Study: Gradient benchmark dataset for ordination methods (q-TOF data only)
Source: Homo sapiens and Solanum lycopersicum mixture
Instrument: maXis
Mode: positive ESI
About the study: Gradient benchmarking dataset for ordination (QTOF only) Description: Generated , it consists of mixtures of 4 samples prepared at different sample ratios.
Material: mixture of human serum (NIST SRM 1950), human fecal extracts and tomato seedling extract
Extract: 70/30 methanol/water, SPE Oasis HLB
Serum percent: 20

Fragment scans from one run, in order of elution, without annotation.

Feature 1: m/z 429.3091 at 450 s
strong (>30%): 185.132 229.159 267.173 285.186 315.231 393.280 411.289 412.296
medium (5-30%): 173.096 295.207

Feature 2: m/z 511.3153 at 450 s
strong (>30%): 339.289
medium (5-30%): 98.982 109.102 155.009 173.020 184.073 265.250 340.292
weak (<5%): 121.100 135.115

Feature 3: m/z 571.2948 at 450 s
strong (>30%): 112.073 192.100 201.053 310.142 336.162 338.141 345.111 373.107 401.100 486.192

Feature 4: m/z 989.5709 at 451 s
strong (>30%): 419.275 593.261 594.261
medium (5-30%): 420.278 522.355 595.258
weak (<5%): 308.125 339.289 421.283 480.348

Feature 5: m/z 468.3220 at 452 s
strong (>30%): 98.984 155.010 327.291
medium (5-30%): 173.020 229.047 328.293
weak (<5%): 121.102 149.094 156.013 296.293

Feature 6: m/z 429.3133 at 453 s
strong (>30%): 111.079 147.117 161.132 173.097 185.133 229.158 267.175 285.183 393.278 411.290

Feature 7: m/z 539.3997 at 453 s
strong (>30%): 144.080
medium (5-30%): 143.069 145.083 236.236 248.239 379.310 380.317 408.315
weak (<5%): 164.150 348.284

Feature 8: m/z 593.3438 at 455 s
strong (>30%): 180.102 301.157
medium (5-30%): 302.159 466.242
weak (<5%): 181.108 303.164

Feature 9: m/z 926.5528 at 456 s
strong (>30%): 171.113 371.141 484.221 597.307 668.339
medium (5-30%): 203.140 260.160 274.090 343.146 456.232

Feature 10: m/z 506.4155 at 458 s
strong (>30%): 104.106
medium (5-30%): 105.109 132.101
weak (<5%): 184.073

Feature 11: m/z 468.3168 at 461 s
strong (>30%): 98.983 155.011 296.293 327.289
medium (5-30%): 95.082 119.087 173.019 189.128 297.303 328.291

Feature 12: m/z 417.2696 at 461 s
strong (>30%): 119.082 137.060 159.113 173.134 191.107 315.230 337.209 357.239 359.254 415.246

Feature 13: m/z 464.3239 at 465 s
strong (>30%): 292.299
medium (5-30%): 293.302 310.311 311.316 390.275
weak (<5%): 109.100 155.006 189.127 294.307 447.313

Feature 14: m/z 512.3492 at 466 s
strong (>30%): 136.038 184.073
medium (5-30%): 104.104 135.116 154.049 203.181 323.269 339.284 341.283 494.323

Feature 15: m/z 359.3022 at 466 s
strong (>30%): 95.083 107.084 109.100 121.100 135.117 149.132 163.147 189.162
medium (5-30%): 93.069 147.118

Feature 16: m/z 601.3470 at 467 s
strong (>30%): 341.304
medium (5-30%): 155.009 342.308
weak (<5%): 98.983 173.021 261.037 267.264 335.080 343.308

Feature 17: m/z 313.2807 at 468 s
strong (>30%): 91.053 93.069 95.085 105.069 107.085 109.101 121.100 133.101 147.116
medium (5-30%): 161.133

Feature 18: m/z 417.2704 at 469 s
strong (>30%): 177.090 315.231 339.230 357.243
medium (5-30%): 119.082 137.059 191.105 316.230 323.271 341.286

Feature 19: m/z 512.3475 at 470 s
strong (>30%): 135.116 149.131 177.127 184.073 191.141 236.094 341.282 494.325
medium (5-30%): 121.099 323.275

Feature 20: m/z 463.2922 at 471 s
strong (>30%): 337.273
medium (5-30%): 95.087 98.983 109.099 119.086 127.016 150.101 155.011 183.040 338.274

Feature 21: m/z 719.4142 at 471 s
strong (>30%): 369.194 441.179 491.260 717.380
medium (5-30%): 185.044 249.107 368.194 405.193 467.183 519.286

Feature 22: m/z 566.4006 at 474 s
strong (>30%): 165.091
medium (5-30%): 166.094 177.091 205.121 427.357 428.362
weak (<5%): 146.059 179.110 191.105 358.290

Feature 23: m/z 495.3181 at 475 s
strong (>30%): 98.984 155.010
medium (5-30%): 156.011 173.019 184.074 229.047
weak (<5%): 97.101 109.103 121.102 454.382

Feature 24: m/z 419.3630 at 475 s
strong (>30%): 370.315 417.261
medium (5-30%): 109.101 137.059 145.102 159.119 199.150 215.179 357.239 383.331

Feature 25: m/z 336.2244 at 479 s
strong (>30%): 136.039
medium (5-30%): 95.039 97.080 108.042 110.058 137.043 154.052 292.230 318.202 319.205

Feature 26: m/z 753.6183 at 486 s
strong (>30%): 359.294
medium (5-30%): 135.116 149.131 163.146 195.138 249.184 263.200 323.273 341.283 360.297

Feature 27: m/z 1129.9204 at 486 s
strong (>30%): 359.294
medium (5-30%): 341.284 360.298
weak (<5%): 163.148 195.137 223.169 263.201 323.273 342.287 361.300

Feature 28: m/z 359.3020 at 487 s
strong (>30%): 95.084 107.084 109.100 121.100 133.100 135.116 149.132 163.147
medium (5-30%): 93.069 147.116

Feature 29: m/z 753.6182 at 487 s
strong (>30%): 359.294
medium (5-30%): 149.132 163.147 195.138 209.153 249.185 263.200 323.274 341.284 360.297

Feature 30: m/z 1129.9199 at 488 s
strong (>30%): 359.294
medium (5-30%): 341.284 360.298
weak (<5%): 195.138 209.153 249.185 263.200 323.273 342.287 361.301

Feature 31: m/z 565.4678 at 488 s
strong (>30%): 195.137 359.294
medium (5-30%): 135.116 149.132 163.148 209.153 249.185 323.274 341.285 360.297

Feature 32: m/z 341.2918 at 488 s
strong (>30%): 105.066 107.085 119.084 145.101 147.115 159.116 187.148 213.164 227.180 323.271

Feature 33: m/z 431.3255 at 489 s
strong (>30%): 151.076 173.133 187.147 273.221 281.225 299.236 370.349 395.294 413.304 414.332

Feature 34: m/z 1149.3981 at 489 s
strong (>30%): 359.294 399.287
medium (5-30%): 341.282 360.296 400.288 755.529 756.538 773.534 774.535
weak (<5%): 209.153

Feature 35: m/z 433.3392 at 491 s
strong (>30%): 255.210 273.220
medium (5-30%): 147.116 161.132 173.132 256.216 274.224 299.239 384.328 401.354

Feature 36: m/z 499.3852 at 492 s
strong (>30%): 104.106 155.011 164.986 182.952 184.073 433.257 451.278 469.366 470.371 497.358

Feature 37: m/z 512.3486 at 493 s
strong (>30%): 149.132 177.126 236.092 323.272 341.283 494.327 495.330
medium (5-30%): 121.100 135.116 154.050

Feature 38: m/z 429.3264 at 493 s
strong (>30%): 115.036 147.116 149.095 151.075 161.132 229.159 267.172 289.213 315.228 411.288

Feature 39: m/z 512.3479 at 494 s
strong (>30%): 135.116 177.127 236.092 323.274 341.283 494.326 495.330
medium (5-30%): 149.132 154.049 163.147

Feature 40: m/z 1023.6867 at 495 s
strong (>30%): 494.327 512.337
medium (5-30%): 323.272 341.285 342.286 495.329 496.333 513.342
weak (<5%): 324.277 514.346

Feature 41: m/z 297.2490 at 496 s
strong (>30%): 95.084 105.070 119.086 145.100 147.116
medium (5-30%): 91.053 93.068 107.084 131.084 163.111

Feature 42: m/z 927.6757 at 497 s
strong (>30%): 353.200 631.424
medium (5-30%): 271.120 335.192 354.203 371.210 632.425
weak (<5%): 372.212 376.218 633.431

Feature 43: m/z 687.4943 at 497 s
strong (>30%): 319.224 391.245
medium (5-30%): 320.228 392.249
weak (<5%): 331.226 353.164 355.159 393.249

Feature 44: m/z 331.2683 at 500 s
strong (>30%): 119.085
medium (5-30%): 91.053 120.087 123.115 212.237 214.248 240.266
weak (<5%): 117.070 151.076 216.109

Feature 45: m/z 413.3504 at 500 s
strong (>30%): 151.075 191.107
medium (5-30%): 119.085 135.084 135.115 163.074 177.092 189.161 205.121
weak (<5%): 105.070

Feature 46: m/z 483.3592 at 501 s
strong (>30%): 173.133 187.149 191.178 247.169
medium (5-30%): 109.099 121.098 161.130 174.139 215.176 233.154

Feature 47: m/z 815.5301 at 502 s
strong (>30%): 155.068 287.062 347.198 365.200 391.244 407.211 447.246 552.527 553.545
medium (5-30%): 319.220

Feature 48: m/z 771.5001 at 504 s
strong (>30%): 397.272 398.278
medium (5-30%): 167.066 357.277 623.402
weak (<5%): 391.239 393.269 399.275 449.266 472.348

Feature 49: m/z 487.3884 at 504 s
strong (>30%): 250.072
medium (5-30%): 164.035 232.059 251.075 388.242 449.259
weak (<5%): 146.021 159.116 233.065 485.385

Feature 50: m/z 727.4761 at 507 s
strong (>30%): 184.074 211.133 350.157 351.250 357.236 357.278 361.270 369.173 389.229 545.380

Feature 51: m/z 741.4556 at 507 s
strong (>30%): 121.102 307.154 347.196 375.255 449.262 579.333 581.423 655.329 683.424 684.426

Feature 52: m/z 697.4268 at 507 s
strong (>30%): 361.271
medium (5-30%): 323.252 339.267 357.242 357.277 359.257 362.273 449.253 622.013 639.407

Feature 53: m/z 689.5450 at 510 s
strong (>30%): 351.250 361.271
medium (5-30%): 352.255 359.254 362.275
weak (<5%): 103.035 247.203 291.234 353.260 363.252

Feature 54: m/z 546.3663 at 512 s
strong (>30%): 104.106 487.279
medium (5-30%): 146.981 184.072 341.305 342.310 488.283
weak (<5%): 86.095 216.978 506.368

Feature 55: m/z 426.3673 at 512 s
strong (>30%): 85.027 144.100 324.324
medium (5-30%): 85.004 109.099 111.079 161.135 247.246 265.250 367.289

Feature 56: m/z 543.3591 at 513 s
strong (>30%): 104.106 487.279
medium (5-30%): 146.981 216.980 341.305 443.256 487.228 506.357
weak (<5%): 184.073 507.366

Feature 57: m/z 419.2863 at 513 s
strong (>30%): 136.037 171.066 293.141 317.248 339.220 357.229 359.261
medium (5-30%): 108.040 121.062 152.034

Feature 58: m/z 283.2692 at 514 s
strong (>30%): 93.069 95.085 97.064 97.100 107.085 109.100 111.080 121.100 135.116 149.132

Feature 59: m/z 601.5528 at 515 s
strong (>30%): 247.242 265.252 283.263
medium (5-30%): 135.116 149.132 153.127 163.148 177.163 248.246 266.256

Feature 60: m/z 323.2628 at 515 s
strong (>30%): 93.069 95.084 107.084 109.100 121.100 135.115 149.132 163.148 177.163 247.242

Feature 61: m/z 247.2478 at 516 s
strong (>30%): 91.051 93.068 107.084 109.101 121.099 135.116 149.132
medium (5-30%): 95.085 105.069 122.104

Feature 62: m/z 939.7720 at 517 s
strong (>30%): 357.232 639.487 640.490
medium (5-30%): 339.221 358.235 375.242 641.492
weak (<5%): 340.224 376.246

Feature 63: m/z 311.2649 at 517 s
strong (>30%): 95.085 109.099 121.101
medium (5-30%): 79.053 81.070 93.070 94.073 107.085 123.114 135.114

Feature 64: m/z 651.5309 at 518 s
strong (>30%): 351.251
medium (5-30%): 323.256 352.254
weak (<5%): 324.259 353.257

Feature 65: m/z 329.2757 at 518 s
strong (>30%): 95.084 109.100 135.116
medium (5-30%): 81.069 91.054 93.069 96.088 107.083 121.101 123.115

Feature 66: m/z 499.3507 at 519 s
strong (>30%): 335.255 481.325
medium (5-30%): 98.973 317.243 336.261 427.235 480.327 482.334
weak (<5%): 95.083 367.209

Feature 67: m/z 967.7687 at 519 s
strong (>30%): 357.232 639.488 667.482 668.485
medium (5-30%): 339.222 358.235 375.241 640.492 669.490
weak (<5%): 376.244

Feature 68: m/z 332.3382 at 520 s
strong (>30%): 91.052 240.269
medium (5-30%): 95.083 119.083 212.240 241.273
weak (<5%): 92.053 96.091 145.102 242.285

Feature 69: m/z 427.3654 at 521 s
strong (>30%): 165.091
medium (5-30%): 149.095 151.074 166.092 191.107 205.124 339.221 357.234
weak (<5%): 165.059 340.223

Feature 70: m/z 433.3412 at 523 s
strong (>30%): 161.131 289.216
medium (5-30%): 147.118 162.132 177.091 211.148 253.197 254.196 271.207 290.221

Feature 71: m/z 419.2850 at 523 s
strong (>30%): 137.059
medium (5-30%): 138.063 165.091 177.091 191.108 207.102
weak (<5%): 163.074 175.075 203.107 217.123

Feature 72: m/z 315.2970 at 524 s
strong (>30%): 93.069 95.085 107.084 109.100 121.100 135.115
medium (5-30%): 91.053 110.104 123.116 149.131

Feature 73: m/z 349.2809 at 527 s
strong (>30%): 123.080 293.211
medium (5-30%): 95.083 109.067 124.083 135.083 151.113 179.143 294.216 307.230

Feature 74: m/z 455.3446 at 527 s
strong (>30%): 115.034
medium (5-30%): 85.065 98.987 123.083 137.053 149.097 193.155 244.961 335.256 453.286

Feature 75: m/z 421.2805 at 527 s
strong (>30%): 98.982 155.009 419.274
medium (5-30%): 84.077 137.030 137.058 138.060 183.038 373.236 421.285

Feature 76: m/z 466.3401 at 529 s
strong (>30%): 294.316
medium (5-30%): 155.007 165.090 295.318 312.328 313.333 392.291
weak (<5%): 95.083 296.316 463.300

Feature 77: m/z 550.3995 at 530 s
strong (>30%): 184.073
medium (5-30%): 104.107 185.077
weak (<5%): 86.093 124.998 258.111 373.226 493.995 532.376

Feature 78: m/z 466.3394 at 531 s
strong (>30%): 294.315
medium (5-30%): 165.091 295.317 312.326 313.330 392.293
weak (<5%): 155.010 166.092 448.318

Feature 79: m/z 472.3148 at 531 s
strong (>30%): 178.049 196.060
medium (5-30%): 134.058 153.041 160.040 197.063 238.071 372.252 472.310
weak (<5%): 454.298

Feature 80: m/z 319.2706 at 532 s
strong (>30%): 95.048 113.059
medium (5-30%): 91.054 93.068 105.069 107.084 114.063 119.085 133.101 165.090

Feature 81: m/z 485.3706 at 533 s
strong (>30%): 321.276
medium (5-30%): 187.075 322.280
weak (<5%): 165.092 166.139 176.994 193.050 208.967 321.221 482.372

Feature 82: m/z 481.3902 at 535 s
strong (>30%): 144.079
medium (5-30%): 145.084 156.080 165.092 174.089 203.114 321.278
weak (<5%): 185.114 186.099 350.308

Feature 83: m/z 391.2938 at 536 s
strong (>30%): 137.059 165.090 177.091
medium (5-30%): 109.063 138.063 163.073 164.082 178.094 191.106
weak (<5%): 175.074

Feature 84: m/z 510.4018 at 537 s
strong (>30%): 104.106 184.074
medium (5-30%): 98.983 124.999 155.010 185.079
weak (<5%): 86.094 133.097 257.147 329.202

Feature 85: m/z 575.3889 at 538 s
strong (>30%): 517.372
medium (5-30%): 184.068 217.186 223.093 333.210 394.200 433.225 446.247 490.247 518.371

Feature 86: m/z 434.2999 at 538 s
strong (>30%): 136.039 154.050
medium (5-30%): 107.085 108.043 121.102 123.116 141.127 199.108 253.253 416.279

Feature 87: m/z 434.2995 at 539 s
strong (>30%): 136.038 154.049
medium (5-30%): 108.044 109.099 123.115 141.127 245.226 253.255 276.158 416.284

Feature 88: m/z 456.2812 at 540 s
strong (>30%): 438.261
medium (5-30%): 165.092 439.262
weak (<5%): 121.098 137.097 159.117 201.165 205.124 438.197 440.271

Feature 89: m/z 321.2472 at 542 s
strong (>30%): 91.053 93.069 105.070 113.058 119.086 121.100 145.098 159.116 161.128
medium (5-30%): 133.103

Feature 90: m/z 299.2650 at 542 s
strong (>30%): 95.085 107.085 109.100 119.086 123.116 133.101 141.127
medium (5-30%): 81.069 147.117 253.255

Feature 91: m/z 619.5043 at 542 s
strong (>30%): 321.240
medium (5-30%): 322.243
weak (<5%): 323.247 540.007

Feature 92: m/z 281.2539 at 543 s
strong (>30%): 91.054 93.070 95.084 105.068 107.085 109.101 119.084 123.114 133.102
medium (5-30%): 121.099

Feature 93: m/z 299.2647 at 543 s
strong (>30%): 81.069 95.084 107.084 109.101 123.116 141.126
medium (5-30%): 105.070 121.100 133.101 147.116

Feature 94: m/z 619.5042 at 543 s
strong (>30%): 321.240
medium (5-30%): 322.243
weak (<5%): 540.006

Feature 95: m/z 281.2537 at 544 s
strong (>30%): 81.069 95.084 105.068 107.084 109.101 123.117
medium (5-30%): 91.053 93.066 119.084 133.099

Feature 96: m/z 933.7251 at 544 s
strong (>30%): 635.455 636.458
medium (5-30%): 355.216 373.226 637.461
weak (<5%): 337.205 356.219 374.230

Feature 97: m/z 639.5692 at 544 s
strong (>30%): 141.126 299.258
medium (5-30%): 123.115 245.226 253.253 263.237 281.247 300.261 323.295 343.221

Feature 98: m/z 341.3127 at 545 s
strong (>30%): 91.053 93.069 95.084 105.068 107.085 109.100 119.085 121.100 133.101 135.116

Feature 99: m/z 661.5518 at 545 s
strong (>30%): 321.240
medium (5-30%): 322.243 363.287
weak (<5%): 323.246 364.290

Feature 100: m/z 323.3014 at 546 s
strong (>30%): 91.053 93.068 95.085 105.069 107.086 109.100 119.084 121.101 133.100 135.116
